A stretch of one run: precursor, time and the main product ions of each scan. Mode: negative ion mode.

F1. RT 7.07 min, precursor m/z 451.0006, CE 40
68.9947 (5), 78.9581 (8), 101.9926 (4), 110.9749 (9), 178.9480 (5), 216.9884 (4), 218.1537 (14), 218.1804 (33), 228.9883 (5), 253.2187 (12), 278.9851 (7), 283.2640 (100), 290.9905 (4), 302.9890 (4), 314.9844 (5), 330.9998 (6), 340.9871 (5), 342.9845 (6), 350.9872 (8), 356.8478 (4), 370.9920 (8), 390.9791 (30), 410.9983 (13), 431.0002 (17)

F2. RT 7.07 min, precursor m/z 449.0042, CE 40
78.9578 (40), 91.1088 (17), 116.9941 (20), 170.9862 (19), 198.8410 (19), 281.0004 (24), 281.2112 (84), 281.2484 (62), 300.9863 (22), 302.9841 (38), 312.9891 (20), 340.9846 (22), 342.9834 (23), 348.9882 (21), 368.9836 (57), 388.9815 (95), 408.9913 (73), 428.9822 (100)

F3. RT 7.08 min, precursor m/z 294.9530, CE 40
86.9924 (8), 90.8903 (5), 102.9876 (14), 114.9877 (18), 130.9823 (56), 140.9948 (7), 158.9775 (100), 159.9792 (8), 178.9918 (13), 206.9866 (8), 214.9916 (9), 218.7617 (9), 218.7876 (35), 226.9664 (13), 226.9935 (16), 228.9899 (14), 230.9850 (6), 234.9994 (10), 247.0000 (10), 254.9869 (21), 255.0098 (8), 266.9867 (21), 274.9909 (12)

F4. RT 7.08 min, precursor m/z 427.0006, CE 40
68.9944 (30), 86.9852 (25), 112.9841 (89), 125.1052 (18), 222.9606 (56), 252.9900 (22), 290.9511 (26), 290.9867 (67), 318.9809 (32), 320.9980 (26), 326.9878 (74), 337.9793 (27), 338.9869 (56), 340.9814 (58), 346.9915 (42), 358.9919 (46), 366.9892 (83), 376.9916 (26), 378.9839 (27), 386.9927 (73), 406.9764 (100)

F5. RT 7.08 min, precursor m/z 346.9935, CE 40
61.8950 (5), 63.9513 (5), 92.8848 (5), 154.9916 (6), 211.1712 (6), 217.8089 (62), 217.8344 (8), 238.9928 (6), 240.9890 (24), 266.9883 (6), 276.9893 (7), 278.9873 (18), 279.1579 (66), 280.1636 (6), 298.9941 (6), 306.9753 (30), 326.9860 (46), 346.9920 (100)

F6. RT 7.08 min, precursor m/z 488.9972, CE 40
51.9054 (8), 78.9577 (16), 148.9554 (34), 152.9949 (11), 157.1535 (8), 178.9911 (9), 216.9439 (13), 218.2051 (100), 253.2185 (25), 266.9845 (12), 284.9311 (10), 302.9855 (10), 314.9870 (17), 335.8969 (8), 340.9871 (10), 352.8540 (23), 368.9933 (11), 383.0013 (12), 388.9842 (19), 408.9875 (20), 421.2352 (17), 428.9870 (28), 448.9884 (27), 468.9983 (29), 489.0022 (67)

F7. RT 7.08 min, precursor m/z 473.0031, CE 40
64.0969 (17), 200.8802 (24), 218.9155 (100), 218.9417 (42), 268.0238 (18), 290.9858 (21), 306.9866 (20), 328.9837 (36), 348.9873 (28), 364.9853 (48), 368.9958 (18), 372.9991 (17), 392.9835 (53), 412.9869 (60), 432.9897 (79), 452.9884 (91)

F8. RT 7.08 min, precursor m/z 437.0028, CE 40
78.9578 (5), 110.9840 (5), 155.1067 (6), 167.0105 (4), 171.1019 (4), 185.0212 (4), 251.2013 (12), 267.1967 (2), 268.2003 (2), 269.2124 (100), 270.2155 (2)

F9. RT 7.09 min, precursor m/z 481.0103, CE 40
78.9577 (25), 92.9944 (7), 152.9942 (16), 154.9929 (7), 172.8738 (7), 196.0375 (9), 240.9883 (7), 253.2170 (45), 276.9902 (7), 283.2278 (100), 284.2318 (19), 314.9870 (9), 321.3752 (7), 326.9967 (7), 380.9840 (8), 390.9807 (9), 400.9841 (15), 420.9863 (19), 440.9863 (23), 460.9964 (27)

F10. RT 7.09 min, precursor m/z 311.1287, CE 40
107.0491 (6), 118.9649 (10), 146.9601 (53), 173.0594 (4), 174.9553 (100), 218.9264 (7), 223.2058 (6), 242.9434 (6), 250.9937 (2), 267.1974 (3), 290.9833 (7), 293.2120 (2), 311.1282 (13)

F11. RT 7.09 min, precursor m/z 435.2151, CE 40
78.9577 (11), 110.9839 (9), 127.1118 (2), 167.0105 (9), 185.0213 (4), 221.2796 (3), 223.2071 (2), 267.1971 (100), 267.2331 (39), 268.2008 (4), 284.9744 (2), 286.9697 (4), 311.9750 (3), 328.9830 (3), 374.9916 (3), 394.9860 (3), 414.9897 (4)

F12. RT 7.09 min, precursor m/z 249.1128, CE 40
112.9845 (100), 180.9724 (3), 218.7609 (3), 228.9884 (2), 249.1129 (19)

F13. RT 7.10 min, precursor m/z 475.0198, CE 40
97.1187 (25), 243.2251 (28), 326.9879 (96), 374.9875 (67), 394.9929 (36), 407.2838 (36), 414.9860 (100), 434.9912 (93), 454.9974 (93)

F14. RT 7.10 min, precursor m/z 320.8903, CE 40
79.9874 (5), 116.9273 (100), 132.9888 (5), 138.8899 (7), 154.9922 (8), 174.9557 (9), 201.2307 (6), 204.9900 (6), 206.8957 (11), 220.1378 (28), 240.9890 (21), 252.9888 (18), 254.9852 (26), 260.9951 (13), 272.9957 (15), 280.9815 (8), 300.9911 (24)

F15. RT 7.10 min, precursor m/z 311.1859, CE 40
107.0490 (5), 118.9651 (9), 146.9602 (52), 173.0601 (3), 174.9553 (100), 175.9588 (3), 223.2061 (6), 242.9437 (6), 250.9937 (2), 267.1974 (3), 271.0021 (4), 290.9825 (6), 311.1853 (3)

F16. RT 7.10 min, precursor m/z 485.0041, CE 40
59.9747 (30), 78.9580 (36), 108.1320 (30), 214.9915 (35), 290.9864 (44), 306.8727 (30), 316.2582 (49), 326.9868 (49), 340.9830 (44), 357.0057 (31), 376.9860 (47), 404.9897 (55), 424.9983 (50), 444.9988 (100), 463.2880 (41), 464.9937 (69)

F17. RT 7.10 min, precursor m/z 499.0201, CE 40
92.9945 (37), 114.9881 (38), 116.9947 (35), 130.9826 (54), 148.9564 (27), 158.9786 (90), 226.9665 (41), 264.9899 (36), 269.2138 (41), 290.9833 (49), 314.9882 (95), 328.9877 (38), 330.7233 (36), 334.9970 (36), 340.9824 (42), 344.7217 (35), 350.9881 (53), 352.9853 (46), 374.9976 (37), 390.9830 (54), 398.9896 (42), 409.9688 (32), 418.9892 (69), 438.9886 (53), 458.9947 (98), 478.9988 (100)

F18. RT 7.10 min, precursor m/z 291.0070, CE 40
81.1002 (10), 87.0078 (13), 89.0466 (12), 112.9844 (37), 115.9201 (12), 124.9120 (12), 129.8469 (13), 154.9922 (19), 164.9945 (13), 166.9916 (38), 186.9814 (12), 186.9970 (62), 202.9929 (29), 204.9889 (41), 207.0044 (23), 218.2005 (32), 218.2263 (100), 222.9989 (32), 230.9867 (28), 240.9885 (32), 250.9939 (54), 270.9800 (47), 271.0051 (24)

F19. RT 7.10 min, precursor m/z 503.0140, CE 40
78.9579 (20), 110.9842 (9), 140.9967 (8), 167.0106 (14), 218.2312 (98), 227.9263 (9), 267.1971 (100), 267.2330 (45), 290.9863 (13), 354.9823 (11), 378.9888 (11), 396.9875 (10), 402.9937 (12), 435.2073 (52), 442.9881 (19), 462.9923 (18), 482.9972 (13)

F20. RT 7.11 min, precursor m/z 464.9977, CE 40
78.9578 (32), 90.9322 (8), 110.9836 (8), 115.9193 (6), 167.0110 (8), 192.9277 (7), 196.0371 (10), 214.0477 (5), 249.1850 (4), 252.9914 (5), 267.1966 (56), 267.2331 (46), 268.1995 (10), 268.2343 (7), 269.2123 (25), 272.9934 (4), 284.9739 (7), 295.2639 (26), 296.2677 (100), 297.2729 (7), 298.9908 (5), 364.9838 (5), 376.9830 (7), 404.9908 (10), 424.9895 (5), 433.0132 (5), 444.9917 (10), 464.9945 (26)

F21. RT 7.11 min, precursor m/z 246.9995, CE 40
96.9770 (5), 99.9236 (6), 110.9746 (34), 116.9193 (5), 116.9271 (34), 140.9949 (14), 150.9526 (13), 172.8853 (8), 178.9477 (16), 178.9921 (37), 180.9892 (9), 198.9978 (20), 200.8803 (15), 206.9874 (31), 220.1611 (33), 226.9929 (41), 230.7876 (6), 247.0006 (100)

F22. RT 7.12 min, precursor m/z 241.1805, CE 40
104.9528 (40), 110.9745 (24), 112.9837 (5), 137.0013 (6), 154.9914 (25), 157.0085 (5), 168.8155 (3), 192.9888 (7), 197.1525 (7), 220.9835 (27), 221.0040 (6), 225.0273 (5), 241.1805 (100)

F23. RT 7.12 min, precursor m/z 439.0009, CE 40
78.9579 (14), 105.9887 (3), 110.9843 (7), 152.9960 (5), 155.1067 (4), 167.0111 (9), 171.1018 (7), 218.8186 (12), 218.8452 (14), 251.2014 (4), 252.2055 (13), 269.2118 (37), 270.2157 (100), 271.2176 (23), 290.9947 (3), 302.9881 (4), 309.9831 (5), 330.9831 (5), 338.9892 (10), 352.9887 (5), 358.9926 (6), 378.9879 (11), 398.9955 (12), 417.1920 (3), 418.9880 (17), 438.9948 (22)

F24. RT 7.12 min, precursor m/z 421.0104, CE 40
68.9945 (4), 78.9578 (46), 102.9475 (6), 110.9845 (5), 116.9950 (4), 146.9373 (6), 148.9557 (13), 152.9947 (39), 167.0098 (7), 190.9305 (5), 216.9424 (5), 218.2550 (39), 228.9890 (4), 253.2171 (100), 264.9892 (8), 276.9927 (4), 284.9322 (7), 285.1273 (5), 296.9972 (4), 300.9905 (6), 304.9841 (4), 314.9864 (6), 340.9868 (16), 352.9853 (12), 353.1136 (5), 360.9945 (11), 380.9868 (12), 400.9906 (14)

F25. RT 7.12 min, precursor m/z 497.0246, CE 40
78.9579 (18), 152.9951 (19), 178.1122 (8), 218.2473 (33), 224.8327 (10), 224.9955 (10), 251.2027 (15), 269.2122 (100), 284.9749 (18), 302.9858 (10), 355.1448 (8), 367.9777 (8), 376.9923 (9), 390.9824 (13), 396.9956 (12), 416.9837 (18), 436.9949 (13), 456.9935 (13), 476.9948 (15)

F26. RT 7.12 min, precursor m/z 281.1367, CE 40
56.9086 (2), 59.0126 (72), 79.9560 (2), 96.9587 (8), 108.9893 (6), 115.9194 (3), 116.9946 (4), 153.1272 (5), 166.9916 (3), 204.9886 (4), 212.9964 (3), 213.1491 (100), 214.1512 (4), 218.1409 (26), 221.0025 (5), 232.9835 (6), 240.9884 (26), 260.9981 (15), 281.1401 (28)

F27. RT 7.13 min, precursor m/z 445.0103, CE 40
72.9045 (18), 104.9526 (84), 112.9839 (42), 130.9450 (23), 155.9213 (20), 218.2551 (100), 240.9300 (31), 240.9881 (22), 252.9895 (24), 268.9855 (23), 318.9798 (30), 344.9929 (28), 364.9874 (65), 384.9890 (82), 404.9893 (73), 424.9967 (66)

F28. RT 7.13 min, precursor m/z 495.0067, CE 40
78.9577 (30), 112.9770 (13), 112.9843 (72), 152.9955 (28), 154.9732 (24), 154.9887 (12), 188.8951 (14), 217.9565 (100), 217.9834 (52), 222.9614 (18), 240.9896 (19), 245.1618 (17), 267.1977 (32), 267.2335 (62), 269.2130 (33), 272.8018 (13), 282.9995 (18), 290.9486 (46), 302.9865 (15), 340.9837 (16), 346.9350 (24), 374.9874 (15), 394.9882 (17), 414.9853 (41), 434.9929 (41), 454.9916 (41), 474.9958 (24)

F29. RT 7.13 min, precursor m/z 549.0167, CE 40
50.0569 (26), 58.9473 (26), 78.9578 (39), 80.9077 (24), 216.9906 (28), 217.9247 (53), 217.9617 (100), 217.9739 (88), 224.8236 (49), 224.8452 (42), 225.0985 (30), 252.9900 (27), 290.9882 (50), 312.9899 (29), 340.9852 (33), 364.9805 (59), 380.9829 (35), 400.9890 (35), 404.9918 (33), 408.9924 (34), 413.4684 (29), 428.9854 (39), 440.1668 (29), 448.9878 (49), 468.9932 (39), 488.9815 (43), 509.0053 (59)

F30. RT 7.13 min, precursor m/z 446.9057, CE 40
52.9874 (3), 92.9953 (3), 118.9650 (3), 119.0456 (3), 146.9601 (48), 174.9551 (100), 242.9432 (42), 290.9855 (3), 298.9902 (15), 310.9305 (8), 340.9844 (6), 346.9952 (3), 366.9830 (3), 386.9887 (6), 406.9850 (8), 426.9893 (9)

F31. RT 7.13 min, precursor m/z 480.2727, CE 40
61.9352 (3), 78.9579 (18), 84.9359 (3), 140.0102 (6), 152.9950 (5), 196.0377 (8), 198.2041 (3), 202.2031 (3), 207.8983 (4), 218.2416 (36), 235.1359 (4), 276.9867 (4), 283.1943 (6), 283.2274 (100), 349.6958 (4), 391.4483 (4), 440.9886 (4), 480.2737 (53)

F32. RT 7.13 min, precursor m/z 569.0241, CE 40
179.1607 (32), 187.2026 (31), 219.7481 (59), 257.7551 (33), 312.9904 (31), 364.9823 (100), 384.9886 (41), 392.9872 (30), 404.9915 (51), 425.0029 (44), 548.9846 (29)

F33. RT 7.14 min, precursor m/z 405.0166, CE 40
132.9774 (18), 200.8810 (66), 204.9891 (27), 218.0908 (100), 218.1176 (54), 240.9896 (39), 254.2533 (17), 259.0768 (13), 260.9949 (20), 268.8692 (39), 276.9901 (32), 278.9859 (18), 281.0028 (24), 288.9915 (15), 290.9869 (27), 296.9975 (15), 304.9843 (15), 314.9865 (23), 316.9900 (16), 318.9821 (16), 324.9930 (43), 339.2574 (16), 344.9959 (29), 364.9812 (97), 384.9857 (80)

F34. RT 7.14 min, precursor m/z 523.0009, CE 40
112.9844 (29), 113.1046 (12), 114.9878 (14), 152.9945 (18), 208.0014 (12), 217.9572 (100), 217.9839 (46), 248.9615 (13), 295.2635 (29), 319.1483 (13), 322.9966 (14), 338.9909 (13), 374.9891 (14), 378.9835 (16), 398.9901 (18), 442.9895 (20), 462.9926 (25), 482.9903 (18), 523.0004 (64)

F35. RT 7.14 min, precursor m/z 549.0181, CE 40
78.9577 (38), 82.9001 (28), 152.9944 (28), 217.9278 (84), 217.9695 (100), 236.7295 (34), 283.2261 (39), 290.9870 (38), 340.9857 (41), 350.9849 (35), 364.9850 (52), 388.2128 (28), 399.4483 (36), 448.9879 (45), 481.2696 (53), 488.9876 (40), 508.9943 (39), 529.0008 (58)

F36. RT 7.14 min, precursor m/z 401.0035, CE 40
60.0401 (13), 61.9871 (16), 78.9577 (10), 93.0710 (10), 112.9849 (29), 128.9482 (13), 130.1659 (10), 196.8682 (19), 216.9909 (12), 218.1161 (100), 218.1414 (21), 228.9888 (15), 240.8493 (11), 264.8555 (16), 264.9911 (14), 276.9913 (15), 290.9871 (21), 292.9845 (19), 300.9876 (10), 312.9919 (14), 316.9856 (13), 320.9944 (14), 340.9786 (72), 352.9853 (22), 360.9940 (34), 380.9311 (10), 380.9934 (56)

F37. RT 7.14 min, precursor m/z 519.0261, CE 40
54.0310 (9), 78.9579 (32), 134.0460 (86), 156.9219 (10), 210.9971 (11), 217.9879 (100), 218.0139 (14), 248.0977 (19), 283.2643 (48), 298.9917 (11), 314.9873 (20), 334.9925 (11), 342.9807 (10), 355.0000 (19), 364.9848 (12), 375.0037 (13), 392.9794 (9), 426.1938 (10), 434.4205 (9), 438.9840 (19), 451.2841 (19), 458.9886 (10), 478.9826 (22), 498.9969 (28)

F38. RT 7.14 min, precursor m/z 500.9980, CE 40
171.0701 (8), 190.8759 (9), 218.2550 (100), 219.8008 (8), 276.9875 (19), 290.9872 (19), 296.9955 (14), 300.9904 (11), 420.9912 (14), 440.9841 (20), 460.9887 (20), 480.9964 (28), 500.9981 (39)

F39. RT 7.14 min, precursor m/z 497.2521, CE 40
78.9576 (12), 152.9949 (14), 221.2352 (26), 264.9894 (7), 269.2122 (100), 273.1883 (6), 290.9839 (8), 312.9926 (7), 332.9924 (7), 350.9851 (7), 456.9936 (13), 476.9884 (12), 497.2525 (57)

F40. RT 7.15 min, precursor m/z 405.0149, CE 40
50.9141 (15), 68.9945 (21), 152.9975 (18), 172.8849 (28), 200.8801 (85), 229.0128 (15), 240.9893 (47), 260.9961 (29), 266.9871 (23), 268.8678 (38), 276.9894 (19), 278.9868 (20), 281.0015 (40), 290.9884 (29), 296.9959 (21), 304.9839 (17), 324.9891 (30), 326.0436 (19), 329.1143 (18), 344.9974 (35), 364.9800 (100), 384.9860 (91)

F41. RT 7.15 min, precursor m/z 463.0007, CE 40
78.9578 (10), 110.9841 (7), 167.0106 (9), 295.2640 (100), 402.9825 (3)

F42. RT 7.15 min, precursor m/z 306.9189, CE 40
75.9401 (2), 78.9574 (2), 102.9556 (100), 112.9843 (12), 152.9954 (2), 170.9427 (7), 172.1097 (2), 187.1488 (2), 190.9934 (3), 192.9892 (2), 202.9924 (3), 216.9891 (7), 218.9872 (3), 226.9918 (5), 238.9329 (4), 238.9940 (4), 240.9880 (5), 246.9986 (5), 266.9851 (24), 278.9854 (2), 286.9937 (10)

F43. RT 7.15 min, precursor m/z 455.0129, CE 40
55.8911 (20), 78.9581 (23), 112.9843 (26), 220.0900 (100), 220.1157 (45), 227.2011 (46), 266.9868 (22), 287.2223 (37), 290.9865 (63), 310.9935 (25), 326.9864 (39), 328.9821 (32), 344.4162 (21), 374.9882 (47), 394.9889 (39), 414.9802 (98), 434.9922 (75)

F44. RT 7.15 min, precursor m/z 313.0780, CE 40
74.9895 (34), 91.0208 (100), 92.0207 (3), 93.0002 (9), 115.9199 (6), 146.9601 (6), 176.9579 (4), 178.9920 (5), 216.9894 (5), 228.9895 (4), 242.9875 (4), 244.9844 (8), 252.9897 (12), 264.9891 (7), 272.9965 (16), 292.9860 (10), 293.0029 (10)

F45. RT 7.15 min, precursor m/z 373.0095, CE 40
96.9590 (28), 146.9602 (48), 174.9554 (62), 216.8192 (14), 228.9893 (44), 248.9960 (35), 264.9901 (54), 266.9861 (54), 276.9911 (17), 292.9814 (26), 302.9870 (23), 304.9145 (41), 312.9913 (52), 332.9960 (52), 352.9808 (100)

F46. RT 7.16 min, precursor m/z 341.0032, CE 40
96.9590 (38), 97.9917 (20), 98.9548 (30), 183.0116 (38), 204.9028 (19), 216.9896 (87), 236.9962 (59), 252.9896 (67), 254.9859 (43), 280.9838 (53), 290.9856 (48), 300.9883 (100), 320.9963 (83)

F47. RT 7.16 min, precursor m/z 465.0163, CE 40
78.9578 (29), 90.9327 (10), 110.9842 (13), 115.9191 (6), 146.9223 (6), 167.0106 (13), 168.0154 (5), 192.9286 (5), 239.7854 (4), 240.9895 (5), 267.1997 (9), 267.2330 (24), 268.2356 (11), 269.2116 (45), 284.9751 (6), 288.9915 (5), 295.2635 (33), 296.2675 (100), 297.2704 (21), 298.9925 (5), 318.9795 (5), 364.9866 (8), 376.9850 (7), 382.7562 (5), 384.9861 (6), 404.9871 (12), 424.9926 (14), 445.0027 (6)

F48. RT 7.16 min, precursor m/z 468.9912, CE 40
78.9576 (31), 112.9844 (36), 116.1446 (15), 180.1429 (14), 186.9027 (15), 187.8757 (15), 196.8681 (14), 216.9865 (15), 264.9889 (21), 271.2254 (60), 284.9961 (33), 305.0028 (14), 368.9832 (17), 388.9799 (31), 408.9930 (31), 428.9833 (47), 448.9873 (70), 468.9892 (100)

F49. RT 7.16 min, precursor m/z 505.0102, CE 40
78.9579 (12), 110.9841 (12), 146.9606 (4), 155.1067 (5), 164.9266 (7), 167.0105 (11), 171.1013 (5), 217.9638 (20), 217.9911 (13), 232.9163 (3), 251.2017 (12), 253.2162 (4), 267.1984 (4), 267.2317 (5), 269.2123 (98), 290.9873 (4), 300.9023 (3), 301.9437 (3), 340.9833 (4), 356.9939 (3), 376.9820 (4), 380.9978 (6), 424.9831 (6), 437.2310 (100), 437.3009 (3), 444.9946 (4), 465.0034 (5), 484.9971 (8)

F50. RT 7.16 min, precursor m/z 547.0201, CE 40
129.0904 (19), 152.9943 (25), 206.8981 (100), 264.9892 (27), 274.8851 (52), 302.9865 (25), 314.9852 (25), 342.8724 (43), 352.9832 (31), 360.1964 (25), 442.9755 (22), 446.9948 (21), 527.0000 (42)

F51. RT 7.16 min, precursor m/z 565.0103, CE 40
78.9577 (27), 80.0258 (18), 221.0663 (100), 243.0993 (34), 269.2099 (33), 320.9967 (27), 352.9769 (22), 380.9767 (22), 464.9867 (42), 484.9987 (28), 497.2595 (30), 525.0032 (26), 565.0142 (65)

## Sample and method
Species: Edwardsiella tarda
Mass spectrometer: Agilent 6470A
Run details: medium: M9 minimal medium; strain: ATCC 15947; time: 5 h; material: Bacterial cells; treatment: exogenous L-arginine; sample source: Wild-type
Data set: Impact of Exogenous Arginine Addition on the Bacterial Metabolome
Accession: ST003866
